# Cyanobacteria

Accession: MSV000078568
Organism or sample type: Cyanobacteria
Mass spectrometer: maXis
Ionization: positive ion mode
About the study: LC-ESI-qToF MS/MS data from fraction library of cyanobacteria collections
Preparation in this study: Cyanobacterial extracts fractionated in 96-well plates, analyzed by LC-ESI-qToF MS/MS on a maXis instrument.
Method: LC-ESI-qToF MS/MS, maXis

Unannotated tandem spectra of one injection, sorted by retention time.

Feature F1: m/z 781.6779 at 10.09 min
158.9650 11
160.9620 9
172.0022 9
226.9461 14
279.1463 10
301.1366 15
390.2878 9
391.2788 74
392.2795 29
409.2795 12
412.3004 10
413.2625 100
414.2672 52
430.9335 10
441.2840 16
445.3380 10
714.0135 9
779.5151 14

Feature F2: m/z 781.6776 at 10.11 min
158.9623 7
189.0170 8
226.9460 16
242.9313 12
283.1518 9
346.7876 6
358.1344 7
363.2672 6
391.2815 67
392.2793 26
413.2613 100
414.2689 17
415.2664 10
441.3317 8
442.3372 6
444.3234 7
778.5450 9
779.5013 14

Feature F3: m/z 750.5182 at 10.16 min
226.9470 13
293.1314 12
336.2444 10
338.1905 10
379.8199 12
391.2781 10
413.2625 23
450.8167 15
491.3459 9
555.2110 11
693.3669 22
709.3820 100
710.2190 10
710.3828 47
711.3767 69
712.3831 30
713.3997 19
747.8272 13

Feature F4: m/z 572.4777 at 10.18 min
147.0971 21
202.1206 100
226.9403 20
231.1238 21
231.1934 25
248.1235 24
266.1335 37
266.1712 25
284.9263 20
296.9013 25
298.1714 21
317.1733 20
357.8371 20
371.8253 20
418.3408 23
448.2841 22
460.2630 21
513.3936 28

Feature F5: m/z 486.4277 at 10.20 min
127.1343 87
161.0107 71
244.0902 85
264.1268 84
284.8326 67
349.8600 78
351.2126 69
352.8930 69
354.3525 65
374.2345 47
375.2452 64
393.8518 65
410.0666 64
455.2601 71
483.3060 100
483.3585 69
483.5467 65

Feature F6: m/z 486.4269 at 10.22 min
186.8974 44
202.1130 48
226.9573 60
269.8664 51
349.1867 46
351.2127 56
374.2430 100
391.2850 46
398.8760 47
420.8568 45
439.8262 55
450.3647 46
451.3535 51
456.1524 40
468.3253 40
469.8080 41
477.3308 40
484.5137 52

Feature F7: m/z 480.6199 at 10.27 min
224.0033 73
226.9438 77
253.2856 61
267.1142 58
277.0341 56
288.9182 53
302.7844 53
311.9219 53
312.9632 64
334.2621 65
343.2250 66
382.4037 52
413.2630 100
446.8030 60
460.7375 52
477.2396 66
478.3456 55
478.3984 55

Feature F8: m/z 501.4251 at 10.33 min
158.9628 9
184.8898 19
186.8842 9
195.9117 12
226.9510 100
252.8749 9
288.9255 11
294.9470 11
320.8674 23
321.8453 9
335.8437 10
362.9283 17
363.9177 9
388.8479 9
389.8541 11
402.7096 9
441.3643 9
499.3686 18

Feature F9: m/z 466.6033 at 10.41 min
125.0226 93
213.1266 75
231.0606 77
242.2782 100
252.8834 70
270.3145 69
284.8663 70
288.8379 66
293.1143 70
318.8561 67
350.8361 69
353.7984 66
360.2323 69
362.9346 74
385.0584 85
430.2953 70
433.3308 66
464.0711 67

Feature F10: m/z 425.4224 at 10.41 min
137.1320 74
175.1073 65
243.9379 82
288.9249 67
295.2409 72
309.2457 72
327.1613 100
343.1732 91
356.8333 70
357.1413 52
357.1623 100
369.9670 91
419.2415 80

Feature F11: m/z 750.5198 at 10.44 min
226.9496 5
653.3234 3
693.3495 6
694.3475 3
709.3788 100
710.3824 55
711.3808 58
712.3807 24
713.3904 6

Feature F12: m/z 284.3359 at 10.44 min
102.0903 40
117.9534 43
125.0939 47
129.1054 50
158.9667 50
163.9228 38
225.9166 47
233.8979 51
243.8836 47
244.8838 42
261.8902 45
265.1791 40
282.1922 42
282.2715 66
284.3392 100

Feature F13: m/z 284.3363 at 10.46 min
85.0273 38
112.1136 50
126.9389 43
135.0862 70
149.1291 39
231.8716 47
260.0570 40
266.2867 100
268.3033 40
279.9028 39
282.2751 42

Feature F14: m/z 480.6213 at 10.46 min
145.0214 19
158.9538 20
218.9176 35
219.0619 19
242.2865 20
254.2900 22
270.3106 43
284.3285 22
288.9141 18
315.9127 23
344.9260 23
345.0406 21
368.8646 18
371.1692 18
444.0717 19
464.5247 24
478.2375 20
478.3508 100

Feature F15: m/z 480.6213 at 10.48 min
242.2744 31
256.2603 39
279.2508 31
330.2494 38
432.0304 36
439.1996 31
441.2875 43
478.3499 100

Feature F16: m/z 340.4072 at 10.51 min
97.0988 26
97.1154 24
123.1208 23
130.1592 23
135.9903 20
136.0831 25
170.1551 22
190.9433 20
201.1186 33
209.1852 22
240.2287 21
245.0772 21
270.3050 26
274.3314 21
284.2892 20
296.9022 21
321.3215 25
338.3393 100

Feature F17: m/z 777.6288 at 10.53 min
158.9644 27
226.9502 100
235.0932 24
251.1591 42
291.1938 25
308.1883 41
339.2225 27
362.9241 39
363.2123 44
391.2507 25
430.9162 33
475.2582 28
517.3444 33
518.3585 45
531.3327 26
619.4026 23
631.3857 34
774.5367 24

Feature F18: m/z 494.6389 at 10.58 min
158.9599 36
162.9022 17
174.9331 18
226.9489 100
242.2786 20
270.3109 42
271.3177 18
272.3266 17
289.9331 21
356.2837 17
451.3608 17
453.3206 20
453.7744 18
454.9746 19
464.6661 17
467.7515 18
489.8055 23
492.5475 50

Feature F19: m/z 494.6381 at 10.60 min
97.0994 16
221.1377 19
226.9497 100
242.2836 18
270.3184 17
270.9754 16
284.8043 17
288.9244 25
340.1820 20
362.9211 51
371.0161 17
408.9062 19
414.2721 17
454.9708 16
477.9824 17
480.1386 17
489.7951 21
492.5459 32

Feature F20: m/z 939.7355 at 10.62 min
209.2308 20
226.9505 79
288.9247 20
362.9290 42
430.9074 100
469.3592 28
522.5923 29
523.5970 20
593.7570 20
634.8767 26
637.7315 20
702.8517 24
770.4600 25
831.6310 22
885.6548 21
896.6457 22
923.9457 30
931.5125 27

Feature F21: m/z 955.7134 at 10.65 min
98.0096 65
213.0857 76
226.9855 100
344.8932 59
362.9279 97
523.4983 70
553.1960 64
587.7926 64
618.7305 59
620.2871 70
675.3405 67
695.3412 83
724.5417 59
757.4343 68
828.7809 65
845.5778 65
891.1535 89
953.6747 98

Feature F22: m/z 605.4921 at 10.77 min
179.0699 95
197.0833 31
200.9476 25
225.0781 44
226.9466 34
228.9602 27
231.1911 28
262.9383 32
289.2095 26
310.3145 26
336.9222 46
364.1529 30
468.8041 26
493.2734 34
494.2747 30
558.4052 28
603.4031 100
605.4879 28

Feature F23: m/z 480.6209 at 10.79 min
144.9310 40
242.2856 46
243.9417 36
255.2819 47
266.9587 34
280.8864 46
282.9657 35
293.8755 41
311.1815 38
364.2901 45
365.8035 44
399.3900 40
415.3318 39
427.3499 40
441.2957 100
445.2868 41
478.4023 39
478.5371 48

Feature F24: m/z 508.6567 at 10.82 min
114.0951 98
172.0295 72
231.7816 77
242.2907 68
251.1305 84
255.1582 72
267.2870 100
288.9221 82
306.8999 74
414.7859 79
439.1511 97
441.0466 75
480.0836 88
487.7801 77
492.5475 74
505.3416 72
505.8200 77
506.5606 97

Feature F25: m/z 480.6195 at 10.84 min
154.0056 62
221.1121 98
254.2818 58
256.2628 67
268.2961 65
271.3076 63
273.9365 67
276.9421 73
323.8804 63
344.2443 60
349.1841 60
401.9995 70
416.3465 60
441.2966 100
448.3705 62
477.2974 60
478.2979 72
478.5366 80

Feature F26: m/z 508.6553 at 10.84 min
126.1381 38
158.9621 35
183.1299 37
192.9040 36
212.2304 37
226.9504 62
230.9434 41
243.1653 45
255.1489 36
270.3120 100
276.7766 35
293.1596 41
305.2142 36
339.8386 36
363.7890 36
371.1635 63
474.9654 37
506.5551 43

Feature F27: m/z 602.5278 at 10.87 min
77.0854 19
161.0596 54
179.0659 34
189.0511 30
207.0656 76
225.0752 100
226.9491 34
304.1059 24
321.1299 42
378.1990 23
430.9138 28
433.2534 75
434.2651 34
490.3101 26
493.2642 36
545.3751 77
600.4214 41
600.6031 24

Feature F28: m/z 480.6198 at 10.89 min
55.9509 73
152.0541 61
167.0850 73
168.0898 70
172.8631 59
228.2080 64
256.2974 92
275.1099 86
276.1606 88
298.3167 77
310.9529 70
342.8826 100
371.1590 77
411.1238 64
436.4317 86
441.0171 64
441.3097 75
478.2536 64

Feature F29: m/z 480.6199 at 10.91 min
106.9489 100
107.9681 96
175.9487 74
226.7523 74
226.9497 64
263.3322 74
270.3182 74
274.7899 87
330.0950 85
361.2006 83
441.3108 53
442.2929 74
463.4120 74
477.4794 81

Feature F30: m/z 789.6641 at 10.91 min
207.1008 43
226.9504 100
279.0840 50
297.0875 39
318.1925 33
336.9277 30
362.9350 48
505.2756 58
545.3336 31
677.4222 35
709.3774 57
710.3760 30
717.7349 41
729.5236 43
786.5067 50
786.5754 57
787.5314 45
787.5988 37

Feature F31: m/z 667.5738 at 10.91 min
115.1071 22
146.1114 21
158.9624 66
167.1356 23
226.9499 100
279.2317 21
283.2534 25
294.9304 29
362.9265 44
411.2975 21
430.9142 40
465.3153 76
466.3148 55
467.3199 33
498.9019 33
665.4281 31
665.4722 33
665.6027 22

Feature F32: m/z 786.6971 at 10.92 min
186.9386 35
226.9532 50
228.9573 39
279.0853 58
362.9240 100
397.0187 34
430.9073 47
596.4384 40
614.3452 35
649.8165 32
676.8273 36
677.4172 55
709.3711 40
717.5109 32
729.5262 86
742.3457 32
784.5867 38
784.7409 33

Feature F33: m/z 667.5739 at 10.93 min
141.1244 30
153.1237 15
158.9621 21
188.0607 11
226.9492 50
227.1623 14
281.1677 20
283.2645 14
313.2005 20
362.9236 36
411.3079 14
430.9121 27
449.8110 12
465.3152 100
466.3183 34
660.7932 15
664.4644 12
665.4167 12

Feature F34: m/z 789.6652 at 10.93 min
133.0975 43
148.1200 39
158.9630 46
207.0991 87
226.9469 56
229.1674 48
254.1506 55
279.0833 75
362.9232 43
364.1975 39
614.3531 60
617.3979 58
667.4537 40
729.5381 74
747.3730 40
786.5041 98
786.5762 100
787.5146 55

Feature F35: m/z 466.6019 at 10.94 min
216.2259 44
226.9607 51
231.9051 68
242.2527 47
242.2821 100
243.9407 51
253.8651 71
284.8458 61
302.2301 44
302.8497 60
328.7791 47
350.8357 51
353.8017 48
406.9930 51
421.0481 60
427.3070 62
430.8936 82
464.5070 81

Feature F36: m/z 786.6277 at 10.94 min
103.9952 41
217.0813 59
226.9498 100
235.0994 40
237.1135 40
261.0771 70
279.0841 97
297.0956 67
318.1693 54
346.1589 72
469.3416 49
617.4008 62
617.4500 55
678.4354 48
679.4194 41
726.4891 45
729.5265 63
730.5350 92

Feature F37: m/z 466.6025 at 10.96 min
119.9501 40
155.9497 34
158.9617 65
159.9742 29
180.9888 31
190.0912 29
226.9508 100
252.8735 28
265.9732 35
270.3108 33
286.8208 40
304.2504 33
384.4137 45
430.9231 25
431.9228 36
439.0578 35
463.2819 33

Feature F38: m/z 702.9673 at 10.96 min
149.0903 11
158.9618 45
226.9499 100
274.1450 14
284.2951 10
362.9213 11
401.2264 10
429.8324 10
430.9072 58
498.9055 28
499.8996 10
500.9022 10
541.7868 10
566.8817 11
664.4508 10
669.9506 19
699.5159 10
700.4705 39

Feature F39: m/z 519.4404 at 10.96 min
135.0469 35
146.1140 39
158.9614 44
226.9523 39
252.8640 35
270.2748 58
270.3109 100
295.1056 54
398.0093 42
407.2354 49
441.2791 35
476.3478 35
489.3004 41
490.8600 37
504.3646 36
516.3572 39
517.3680 36
517.5031 57

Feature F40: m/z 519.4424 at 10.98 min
216.9316 66
226.9485 70
235.1663 59
245.1741 65
260.1031 66
270.3095 85
291.8183 60
295.1322 93
336.7526 71
378.7820 100
382.0426 60
407.2431 66
421.3601 74
496.9346 55
502.5135 55
513.4761 63
517.3645 76
517.5453 94

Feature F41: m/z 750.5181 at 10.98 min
226.9488 6
693.3482 6
709.3795 100
710.3820 44
711.3798 50
712.3815 15
713.3898 6

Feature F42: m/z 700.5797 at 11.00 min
158.9644 15
226.9504 81
227.0038 11
228.1375 11
257.1293 11
320.1440 29
362.9250 17
430.9134 100
430.9847 13
431.9103 18
498.8966 14
528.3251 17
529.3328 19
542.7195 11
566.8865 26
640.4481 33
669.4583 12
698.4838 17

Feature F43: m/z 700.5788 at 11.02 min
158.9632 24
226.9494 95
227.9582 24
246.1421 14
274.1388 15
292.1475 20
294.9412 17
312.3015 15
320.1461 17
362.9242 48
416.2023 25
430.9118 100
498.9002 37
499.9088 15
566.8840 17
588.3383 15
589.3569 20
641.4550 30

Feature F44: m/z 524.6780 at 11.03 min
270.3122 4
522.5944 100

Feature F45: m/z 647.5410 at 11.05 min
184.8923 49
205.0892 46
226.9507 79
256.8328 47
394.3500 56
515.8804 49
535.3140 85
536.3127 52
581.4273 46
582.4115 51
582.7670 47
583.8436 49
605.4388 54
611.4229 52
641.5879 50
644.0806 46
645.4427 69
645.6244 100

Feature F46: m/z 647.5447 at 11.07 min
158.9565 54
226.9454 77
249.1877 44
284.2972 52
359.2544 45
368.3951 51
375.8930 45
464.8385 50
509.3114 46
515.8854 69
535.3231 100
536.3325 62
601.4310 47
611.4147 72
611.5154 46
645.4216 52
645.4828 94
645.5610 61

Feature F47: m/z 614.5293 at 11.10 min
107.9698 40
158.9790 33
223.0864 29
226.9506 37
243.9407 36
282.3188 30
340.9643 29
343.1765 29
362.9262 29
390.1826 60
391.1841 31
409.2001 36
451.2345 30
502.3085 100
503.4890 42
516.5045 31
571.2971 29
611.4224 44

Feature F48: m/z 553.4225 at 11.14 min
226.9492 3
441.2125 11
442.2179 4
497.2791 100
498.2828 32
499.2827 8
515.3007 4
550.6357 11
551.3754 3
551.6257 6

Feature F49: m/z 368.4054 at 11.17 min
101.0578 11
147.0208 8
158.9623 10
184.8897 23
240.1800 8
252.8759 19
258.9462 9
280.3109 8
282.3159 100
282.9930 10
283.3177 25
303.1909 7
324.8701 12
326.3427 58
327.3457 20
328.9037 8
345.1278 7
366.1315 8

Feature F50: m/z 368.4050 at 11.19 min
107.9702 13
111.1133 13
135.0591 12
162.0152 11
184.8839 16
253.8629 11
255.1901 11
261.7266 12
267.2807 13
282.3152 100
283.3152 20
285.9026 11
301.2091 14
303.1523 11
308.3328 25
309.3270 11
320.8680 16
326.3402 46

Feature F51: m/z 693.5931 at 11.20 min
141.1242 12
153.1238 20
226.9535 45
251.1614 31
281.1674 19
313.2009 20
362.9327 19
441.5402 14
442.2514 16
465.3146 100
466.3189 13
467.3284 18
469.3736 12
491.3354 48
498.9064 16
690.4905 21
691.4742 59
691.5268 22

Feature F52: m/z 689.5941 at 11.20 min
133.1026 15
135.1152 24
158.9650 19
167.1428 45
179.1549 18
226.9517 14
227.9498 23
251.1621 19
420.8887 20
439.1305 15
443.3358 24
465.2467 17
465.3199 39
466.3181 17
469.3473 19
491.3318 100
686.4380 30
687.4438 20

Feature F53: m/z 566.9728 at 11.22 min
158.9633 28
174.1264 8
226.9492 100
233.1072 10
256.2780 10
260.8864 10
294.9406 24
298.1617 9
362.9239 45
363.9158 12
430.9098 56
464.5270 8
469.3307 13
470.4252 8
530.5212 8
550.6017 8
564.4451 8
564.6127 16

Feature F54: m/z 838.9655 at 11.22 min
158.9611 11
226.9480 100
227.9853 7
273.1918 6
294.9387 8
298.9079 7
362.9254 8
363.9335 8
430.9102 25
498.8164 7
498.8910 9
499.9149 11
566.8906 14
634.8725 19
699.3677 6
702.8736 12
703.8478 8
756.3127 6

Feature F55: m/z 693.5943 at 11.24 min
141.1293 30
158.9617 27
226.9529 47
227.1627 27
251.1593 43
420.8875 23
430.9161 23
437.3241 25
465.2409 26
465.3122 87
466.3252 35
482.2393 21
491.3312 100
492.3368 84
579.3775 23
689.4910 29
690.5004 30
691.4827 34

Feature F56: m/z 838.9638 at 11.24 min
146.1118 13
158.9629 15
226.9492 100
227.9552 24
291.1891 10
294.9362 11
362.9209 21
404.9284 11
430.9121 40
431.9223 12
449.2082 10
475.0855 13
566.8887 34
567.8899 13
624.7820 10
634.8703 23
702.8538 44
770.8592 20

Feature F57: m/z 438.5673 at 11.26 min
134.0151 75
146.1115 68
171.9740 70
235.2507 93
242.2835 70
243.2883 86
254.8775 77
267.9762 86
290.0553 68
301.1894 91
314.3336 74
320.8808 98
365.1056 72
371.1623 100
389.1691 72
396.1027 72
436.2000 79
436.9875 88

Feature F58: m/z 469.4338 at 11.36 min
158.9638 14
200.0749 15
200.9542 32
226.9522 16
242.2865 16
265.9633 14
384.2340 13
394.6848 15
441.3206 15
450.4650 14
466.0701 17
466.3150 14
466.5362 100
467.1491 14
467.2696 18
467.3759 26
467.5347 86
467.8032 15

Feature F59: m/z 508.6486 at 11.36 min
226.9473 100
249.1810 32
253.1709 33
256.2619 48
257.2571 28
271.3242 37
284.2926 38
284.3223 66
285.2890 49
319.7907 29
325.3954 28
470.3679 50
475.4531 28
504.5877 39
505.5462 28
506.4009 34
506.5631 47
506.8186 28

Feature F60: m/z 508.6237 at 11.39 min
232.9487 38
256.2588 100
270.3087 37
284.2890 59
318.7951 41
376.9738 37
382.0565 37
453.7871 37
460.3863 46
463.3718 42
464.5256 37
469.3633 57
469.7856 36
475.7354 37
478.2216 37
487.8222 41
490.4102 36
504.4673 37

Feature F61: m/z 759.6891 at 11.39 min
138.0258 37
158.9638 36
226.9506 79
246.9431 35
335.2628 38
407.2778 57
488.8557 54
519.3895 38
535.3230 100
621.4615 85
622.4814 35
646.4398 49
647.4337 50
648.4440 62
673.5327 42
691.5933 43
693.4819 44
756.0374 47

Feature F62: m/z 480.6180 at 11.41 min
158.9661 56
181.0934 60
226.9465 69
229.2730 85
254.2797 57
256.2491 100
279.9864 76
285.1517 54
297.1588 54
347.1477 53
378.0995 75
388.7339 53
392.3719 53
417.2835 59
439.3877 69
443.3387 54
477.4106 46
478.3329 60

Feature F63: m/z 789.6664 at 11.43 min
158.9635 22
226.9496 100
228.9621 21
233.0778 46
242.9310 22
251.0916 29
252.0983 20
279.0835 83
297.0904 37
321.1013 21
430.9097 23
618.4036 32
621.4699 30
678.4227 26
729.5365 24
786.5748 32
786.6740 20
787.5540 30

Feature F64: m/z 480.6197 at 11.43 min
158.9611 52
226.9519 100
242.2770 61
256.2951 47
406.3579 80
419.0038 47
444.3480 61
478.5038 72

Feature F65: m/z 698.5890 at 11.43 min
158.9628 30
226.9491 100
254.2802 13
294.1808 16
304.1457 13
328.8686 14
352.8938 14
362.9290 18
424.2016 13
430.9125 56
498.8902 43
527.8636 13
566.8877 34
634.8681 29
645.4019 16
693.4828 15
694.4869 22
696.6099 15

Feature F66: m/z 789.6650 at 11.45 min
165.9519 13
187.0776 17
226.9519 41
233.0831 39
279.0834 100
280.0873 19
297.0970 45
362.9230 17
437.2954 13
505.2556 22
519.3641 14
583.8696 19
617.3912 21
678.4363 15
702.8757 19
729.5176 43
730.5227 19
731.5432 17

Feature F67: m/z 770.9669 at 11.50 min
90.9729 8
158.9607 44
225.7939 11
226.9490 100
263.1477 7
329.0431 8
362.9238 22
430.9094 22
498.8977 33
499.9014 8
566.8959 21
592.3810 9
605.4611 15
634.8732 16
699.5096 8
703.5045 10
704.4974 9
768.6772 8

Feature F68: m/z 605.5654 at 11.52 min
129.9868 37
136.1180 48
149.0884 37
200.9523 45
226.9520 58
249.0595 48
282.3197 42
293.1990 36
297.8735 36
298.9221 47
338.3429 42
430.9114 44
441.5105 36
477.0055 39
602.4023 46
602.4389 42
603.4103 100
603.4644 86

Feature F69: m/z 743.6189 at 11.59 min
115.1123 45
200.9479 40
226.9496 96
235.1271 43
251.1609 80
301.1712 44
311.0043 45
361.0591 40
385.3152 44
515.3403 100
516.3290 45
517.3490 45
519.3619 49
605.4575 72
606.4689 42
607.6915 48
666.5449 43
741.6052 45

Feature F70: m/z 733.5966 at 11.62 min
158.9618 35
226.9501 91
233.0778 28
261.0748 22
279.0851 62
294.9382 59
297.0970 35
362.9195 32
430.9158 100
449.2115 34
498.9021 33
561.3400 28
566.8931 27
621.3577 27
622.3688 36
673.4645 49
730.5165 25
731.5233 32

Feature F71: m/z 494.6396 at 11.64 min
158.9625 25
220.0713 16
226.9499 100
242.2837 42
243.2838 19
270.3137 37
271.1138 13
271.3224 13
362.9251 24
406.4723 15
427.7608 13
465.7840 14
492.5477 15
492.6577 14
493.0917 15

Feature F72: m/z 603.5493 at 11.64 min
93.0731 9
158.9626 32
184.8897 9
226.9497 25
291.1937 18
294.2061 9
313.2721 13
337.2382 10
338.3391 9
362.9282 12
520.5780 9
534.5585 9
540.4783 10
566.8787 9
570.8564 11
601.2987 9
601.4444 100
601.5436 15

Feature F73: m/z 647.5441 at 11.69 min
122.0962 37
125.0719 35
158.9639 46
162.9411 40
166.0526 33
193.0504 33
226.9496 44
430.9224 43
474.2887 53
475.3047 45
519.3553 35
520.5820 37
535.3246 100
609.5238 51
610.1795 33
630.0771 35
645.6059 61
645.9872 33

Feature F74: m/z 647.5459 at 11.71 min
107.9678 30
211.0541 36
226.9498 69
242.9256 37
362.9210 37
422.0782 39
423.1968 53
430.9153 37
446.8792 41
447.9110 42
461.2526 35
535.3198 100
536.3214 67
537.3247 29
591.3980 35
634.8702 33
645.4887 61
645.5848 54
